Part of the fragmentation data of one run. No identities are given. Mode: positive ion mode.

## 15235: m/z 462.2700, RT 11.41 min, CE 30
# abundant, above 25% of base peak
334.880 123.021 117.142 88.112 61.975

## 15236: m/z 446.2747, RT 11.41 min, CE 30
# abundant, above 25% of base peak
233.362 136.438 132.836 88.112 72.664 67.429 64.744

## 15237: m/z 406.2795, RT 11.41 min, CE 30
# abundant, above 25% of base peak
291.365 139.121 123.079 88.112 64.025

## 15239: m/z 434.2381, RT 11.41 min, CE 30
# abundant, above 25% of base peak
178.967 134.926 99.044 88.112

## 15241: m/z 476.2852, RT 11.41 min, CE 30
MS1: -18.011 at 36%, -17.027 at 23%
# abundant, above 25% of base peak
370.821 148.115 113.995 112.876 88.112 59.060 55.054

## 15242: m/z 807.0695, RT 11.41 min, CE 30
# abundant, above 25% of base peak
747.493 624.504 623.501 146.982
# less abundant, 5-25%
748.495 602.522 601.519 86.096
# low abundance, below 5%
465.238 184.073 147.985 121.101 109.101 95.085

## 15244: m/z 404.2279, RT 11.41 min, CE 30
# abundant, above 25% of base peak
267.914 168.442 103.401 88.112 68.918

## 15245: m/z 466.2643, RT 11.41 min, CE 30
# abundant, above 25% of base peak
284.085 280.035 101.059 88.113

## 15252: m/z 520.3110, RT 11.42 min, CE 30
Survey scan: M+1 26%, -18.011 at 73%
# abundant, above 25% of base peak
134.470 130.687 119.879 99.799 55.610

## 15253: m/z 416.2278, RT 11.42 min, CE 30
# abundant, above 25% of base peak
294.269 121.101 105.734 88.112 66.521 61.183

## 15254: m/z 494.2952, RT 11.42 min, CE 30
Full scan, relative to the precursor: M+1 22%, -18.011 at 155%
# abundant, above 25% of base peak
342.647 178.638 163.781 121.674 101.059 75.521 63.070

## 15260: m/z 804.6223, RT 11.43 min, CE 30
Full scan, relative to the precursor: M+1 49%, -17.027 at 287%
# abundant, above 25% of base peak
184.073
# less abundant, 5-25%
746.576 498.760
# low abundance, below 5%
671.144 490.134 473.841 362.737 354.143 102.045

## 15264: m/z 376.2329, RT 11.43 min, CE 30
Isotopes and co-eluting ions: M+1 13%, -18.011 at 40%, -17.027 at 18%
# abundant, above 25% of base peak
358.334 99.044 88.112 56.969

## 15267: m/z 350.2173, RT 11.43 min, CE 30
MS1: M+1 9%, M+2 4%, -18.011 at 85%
# abundant, above 25% of base peak
163.953 151.098 108.821 64.410 59.388

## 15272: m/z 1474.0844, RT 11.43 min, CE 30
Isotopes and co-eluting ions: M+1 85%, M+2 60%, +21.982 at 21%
# abundant, above 25% of base peak
184.073
# less abundant, 5-25%
829.976 489.990 441.018 187.167 185.077
# low abundance, below 5%
432.141 358.242

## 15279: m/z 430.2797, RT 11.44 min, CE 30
# abundant, above 25% of base peak
395.246 95.573 91.847 88.112 73.384

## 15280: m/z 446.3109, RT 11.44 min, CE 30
# abundant, above 25% of base peak
250.571 102.128 100.802 98.736 88.112 54.808

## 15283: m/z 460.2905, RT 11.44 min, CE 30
# abundant, above 25% of base peak
383.318 312.748 244.119 159.065 119.085 102.127 99.043 88.112

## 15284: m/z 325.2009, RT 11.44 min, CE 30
# abundant, above 25% of base peak
269.305 213.700 126.454 101.266 60.966

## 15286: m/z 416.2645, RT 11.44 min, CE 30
# abundant, above 25% of base peak
102.129 88.112 59.060 56.438 55.831

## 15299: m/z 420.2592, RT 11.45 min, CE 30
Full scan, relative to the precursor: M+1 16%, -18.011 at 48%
# abundant, above 25% of base peak
194.395 95.780 69.406 64.536 54.871

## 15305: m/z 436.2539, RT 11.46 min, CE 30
# abundant, above 25% of base peak
149.023
# less abundant, 5-25%
331.048 269.731 167.034 163.073 99.044

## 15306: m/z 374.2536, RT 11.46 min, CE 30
# abundant, above 25% of base peak
169.086 145.336 122.269 88.112 64.830 59.060

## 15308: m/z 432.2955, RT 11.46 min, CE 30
# abundant, above 25% of base peak
88.112
# less abundant, 5-25%
136.312 94.761 71.358 51.533

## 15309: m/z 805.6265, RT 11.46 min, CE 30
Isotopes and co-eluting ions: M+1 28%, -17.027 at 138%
# abundant, above 25% of base peak
747.489 623.501 601.517 184.073 146.982 86.096
# less abundant, 5-25%
637.520 465.238 353.306
# low abundance, below 5%
646.464 148.050 95.085 85.019

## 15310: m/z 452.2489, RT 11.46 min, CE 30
# abundant, above 25% of base peak
339.361 239.149 199.200 133.086 115.077 89.060

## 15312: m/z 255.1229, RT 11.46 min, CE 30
# abundant, above 25% of base peak
219.103 167.107 146.486 113.666 106.612 87.071 69.654 59.672

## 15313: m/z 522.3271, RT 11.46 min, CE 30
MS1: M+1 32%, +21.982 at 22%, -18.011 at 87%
# abundant, above 25% of base peak
347.759 112.864 88.112 79.041 77.080 60.959

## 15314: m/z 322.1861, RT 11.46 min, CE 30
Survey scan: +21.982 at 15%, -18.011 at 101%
# abundant, above 25% of base peak
302.396 78.632

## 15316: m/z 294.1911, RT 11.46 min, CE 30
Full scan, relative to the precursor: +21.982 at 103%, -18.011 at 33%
# abundant, above 25% of base peak
221.877 197.170 86.210 69.008 62.843

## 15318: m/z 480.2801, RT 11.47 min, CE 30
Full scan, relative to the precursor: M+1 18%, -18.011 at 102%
# abundant, above 25% of base peak
160.476 88.112 86.744 55.896 55.579

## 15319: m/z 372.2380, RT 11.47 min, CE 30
# abundant, above 25% of base peak
193.616 88.112
# less abundant, 5-25%
99.839

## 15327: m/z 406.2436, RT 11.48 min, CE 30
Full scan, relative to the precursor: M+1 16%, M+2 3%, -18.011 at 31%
# abundant, above 25% of base peak
292.675 100.988 100.003 88.112 75.501 58.639 57.249

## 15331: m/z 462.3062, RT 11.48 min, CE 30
# abundant, above 25% of base peak
343.234 140.988 102.128 88.112

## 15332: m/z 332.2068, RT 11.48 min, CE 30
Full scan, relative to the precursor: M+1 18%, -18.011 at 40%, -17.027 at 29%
# abundant, above 25% of base peak
196.253 169.084 161.102 125.904 56.975

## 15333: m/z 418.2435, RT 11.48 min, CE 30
# abundant, above 25% of base peak
191.891 113.059 88.112 63.973 59.060

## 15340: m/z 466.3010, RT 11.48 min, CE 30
# abundant, above 25% of base peak
292.322 283.263 256.221 156.943

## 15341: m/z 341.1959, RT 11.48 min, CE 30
# abundant, above 25% of base peak
330.196 284.013 120.396 109.305 107.187 51.594

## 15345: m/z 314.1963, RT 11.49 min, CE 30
# abundant, above 25% of base peak
240.277 153.587 116.739 54.213 53.825

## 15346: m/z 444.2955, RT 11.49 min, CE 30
# abundant, above 25% of base peak
88.112 84.882 78.088 66.044

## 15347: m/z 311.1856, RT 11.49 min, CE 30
# abundant, above 25% of base peak
293.878 261.262 123.116

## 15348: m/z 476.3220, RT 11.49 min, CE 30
# abundant, above 25% of base peak
300.224 112.520 88.112 81.377 59.288 59.060 58.428

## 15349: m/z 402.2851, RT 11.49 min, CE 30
# abundant, above 25% of base peak
158.978 102.127 88.112 58.086

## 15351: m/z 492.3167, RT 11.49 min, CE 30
# abundant, above 25% of base peak
452.293 442.344 428.505 111.896 102.128 88.112 86.090

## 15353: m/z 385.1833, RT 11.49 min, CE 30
# abundant, above 25% of base peak
122.946 109.064 97.065 88.112 55.064

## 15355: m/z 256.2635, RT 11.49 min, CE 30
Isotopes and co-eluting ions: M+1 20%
# abundant, above 25% of base peak
256.264
# less abundant, 5-25%
243.806 157.844 117.843 111.044

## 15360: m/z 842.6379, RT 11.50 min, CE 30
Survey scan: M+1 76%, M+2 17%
# abundant, above 25% of base peak
184.073
# less abundant, 5-25%
784.596 300.744 280.782
# low abundance, below 5%
764.660 738.527 587.957 351.715 208.920 136.063

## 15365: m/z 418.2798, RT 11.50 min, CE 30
# abundant, above 25% of base peak
296.218 215.964 88.112 74.096 62.036 60.913

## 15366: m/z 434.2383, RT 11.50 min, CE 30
# abundant, above 25% of base peak
196.779 99.045 88.112 74.096 59.060

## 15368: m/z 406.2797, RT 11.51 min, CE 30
# abundant, above 25% of base peak
344.896 339.027 250.898 88.112

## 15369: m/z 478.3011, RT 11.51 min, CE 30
# abundant, above 25% of base peak
88.112
# less abundant, 5-25%
131.346 97.065 84.668 73.679 59.060

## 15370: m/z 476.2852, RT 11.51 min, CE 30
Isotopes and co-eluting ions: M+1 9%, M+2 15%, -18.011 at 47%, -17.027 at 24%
# abundant, above 25% of base peak
264.098 141.065 88.112 75.946 59.060

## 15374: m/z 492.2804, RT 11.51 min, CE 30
# abundant, above 25% of base peak
454.785 394.433 371.743 131.987 107.987 102.127 97.065 88.112 59.060

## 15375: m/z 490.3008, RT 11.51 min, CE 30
# abundant, above 25% of base peak
426.337 265.773 242.726 157.102 154.173 88.112 59.060 57.057

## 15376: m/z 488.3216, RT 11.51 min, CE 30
# abundant, above 25% of base peak
433.469 102.127 88.112 59.061

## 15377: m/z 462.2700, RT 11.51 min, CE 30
# abundant, above 25% of base peak
167.556 144.586 102.128 99.060 88.112 72.802 68.641 60.556

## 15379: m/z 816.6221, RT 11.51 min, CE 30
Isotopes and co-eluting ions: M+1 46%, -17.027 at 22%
# abundant, above 25% of base peak
184.073
# less abundant, 5-25%
758.575
# low abundance, below 5%
667.481 621.071 620.776 165.211 151.118 146.853

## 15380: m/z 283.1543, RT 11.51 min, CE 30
# abundant, above 25% of base peak
209.243 175.993 118.032 104.992 66.902

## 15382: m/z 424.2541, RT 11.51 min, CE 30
# abundant, above 25% of base peak
411.955 343.099 332.566 89.060 67.404

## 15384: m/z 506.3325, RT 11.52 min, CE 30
# abundant, above 25% of base peak
131.041 111.081 88.112 58.894

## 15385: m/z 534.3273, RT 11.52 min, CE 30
# abundant, above 25% of base peak
442.998 322.401 156.171 120.012 113.143 92.901 88.112 67.055 59.060

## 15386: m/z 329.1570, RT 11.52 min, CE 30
# abundant, above 25% of base peak
219.493 59.060 52.616

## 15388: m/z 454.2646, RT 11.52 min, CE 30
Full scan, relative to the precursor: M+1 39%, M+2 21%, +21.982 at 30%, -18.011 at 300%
# abundant, above 25% of base peak
449.728 398.467 285.855 254.721

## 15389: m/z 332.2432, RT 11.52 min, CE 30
# abundant, above 25% of base peak
211.054 197.779 169.086 96.931 88.112

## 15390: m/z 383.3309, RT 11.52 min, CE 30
# abundant, above 25% of base peak
383.330 161.060
# less abundant, 5-25%
184.824 66.939 54.005

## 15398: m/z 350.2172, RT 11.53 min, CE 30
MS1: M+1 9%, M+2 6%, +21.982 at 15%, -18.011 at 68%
# abundant, above 25% of base peak
192.374 159.115 129.507 99.333 91.932 90.634 80.519 80.252 80.086 71.126

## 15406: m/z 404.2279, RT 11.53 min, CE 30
# abundant, above 25% of base peak
310.122 128.625 121.412 104.839 88.112 58.664 56.108 55.264

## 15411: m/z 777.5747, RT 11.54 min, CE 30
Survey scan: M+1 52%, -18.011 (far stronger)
# abundant, above 25% of base peak
711.279 637.524 591.536 587.450 490.333 184.073 113.867

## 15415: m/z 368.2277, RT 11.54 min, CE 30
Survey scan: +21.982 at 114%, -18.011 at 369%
# abundant, above 25% of base peak
348.632 118.391 81.748 59.915

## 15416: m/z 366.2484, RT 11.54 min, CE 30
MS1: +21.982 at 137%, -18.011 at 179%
# abundant, above 25% of base peak
248.252 150.055 101.894

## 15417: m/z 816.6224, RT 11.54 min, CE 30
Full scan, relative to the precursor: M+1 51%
# abundant, above 25% of base peak
184.073
# less abundant, 5-25%
759.569 635.499 185.077 146.982
# low abundance, below 5%
613.518 184.104 108.107

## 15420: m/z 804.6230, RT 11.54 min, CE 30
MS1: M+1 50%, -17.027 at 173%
# abundant, above 25% of base peak
184.073
# less abundant, 5-25%
221.318 184.551 180.028 179.316 132.892 99.189 87.709

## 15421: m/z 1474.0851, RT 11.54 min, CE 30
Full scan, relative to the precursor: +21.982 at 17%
# abundant, above 25% of base peak
184.073
# less abundant, 5-25%
758.566
# low abundance, below 5%
826.339 425.406

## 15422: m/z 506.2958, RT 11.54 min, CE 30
# abundant, above 25% of base peak
447.401 195.840 113.847 113.059 88.112

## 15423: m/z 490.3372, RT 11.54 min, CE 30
# abundant, above 25% of base peak
139.456 88.112 88.085 80.141 59.377 59.061

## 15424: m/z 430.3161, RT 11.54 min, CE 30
# abundant, above 25% of base peak
345.289 246.939 123.082 95.118 88.112

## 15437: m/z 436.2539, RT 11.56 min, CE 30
# abundant, above 25% of base peak
149.023
# less abundant, 5-25%
228.824 92.058 71.085

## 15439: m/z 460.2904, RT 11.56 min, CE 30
# abundant, above 25% of base peak
383.318 339.227 159.065 156.048 102.127 88.112 59.060 50.996

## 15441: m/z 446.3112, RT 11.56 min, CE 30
# abundant, above 25% of base peak
365.202 88.112 70.920
# less abundant, 5-25%
146.831

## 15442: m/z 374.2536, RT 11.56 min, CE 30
# abundant, above 25% of base peak
207.777 88.112 87.044 69.162 65.405

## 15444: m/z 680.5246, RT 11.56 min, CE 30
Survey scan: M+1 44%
# abundant, above 25% of base peak
205.938

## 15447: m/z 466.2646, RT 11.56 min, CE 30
# abundant, above 25% of base peak
336.355 306.701 148.931 97.065

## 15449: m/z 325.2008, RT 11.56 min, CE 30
# abundant, above 25% of base peak
293.477 216.555 115.663 114.154 113.059 92.252 77.254 56.582

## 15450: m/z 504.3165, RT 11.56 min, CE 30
# abundant, above 25% of base peak
334.506 254.920 183.316 115.372 88.112 73.479 67.188 65.403 62.645 59.637 54.468

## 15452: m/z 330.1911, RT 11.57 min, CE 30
# abundant, above 25% of base peak
88.112 66.708 59.358

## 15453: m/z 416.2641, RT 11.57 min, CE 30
# abundant, above 25% of base peak
403.716 170.155 99.043 88.112

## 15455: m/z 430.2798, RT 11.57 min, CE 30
# abundant, above 25% of base peak
240.093 214.582 88.112 84.790 72.275 53.312

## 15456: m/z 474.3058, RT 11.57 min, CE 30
# abundant, above 25% of base peak
280.339 220.856 118.922 88.112 59.060

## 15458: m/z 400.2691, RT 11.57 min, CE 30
# abundant, above 25% of base peak
162.228 157.798 97.066 88.112 66.751

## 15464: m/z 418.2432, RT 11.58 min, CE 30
# abundant, above 25% of base peak
305.258 145.848 102.663 88.112 63.468 58.205

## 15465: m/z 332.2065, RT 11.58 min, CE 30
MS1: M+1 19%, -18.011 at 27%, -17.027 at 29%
# abundant, above 25% of base peak
237.824 109.548 95.085 94.224 90.863 72.599 72.543 66.375 63.152

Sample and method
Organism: Caenorhabditis elegans
Instrument: Thermo Orbitrap ID-X Tribrid
Medium: NGM plates with OP50, 51 mM NaCl
Method: positive mode lipidomics, C18
Genotype: osm-8(dr170) mutant
Material: whole worms (day 1 adults)
Time: day 1 adult
Sample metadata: sample source: C.Elegans tissue
Data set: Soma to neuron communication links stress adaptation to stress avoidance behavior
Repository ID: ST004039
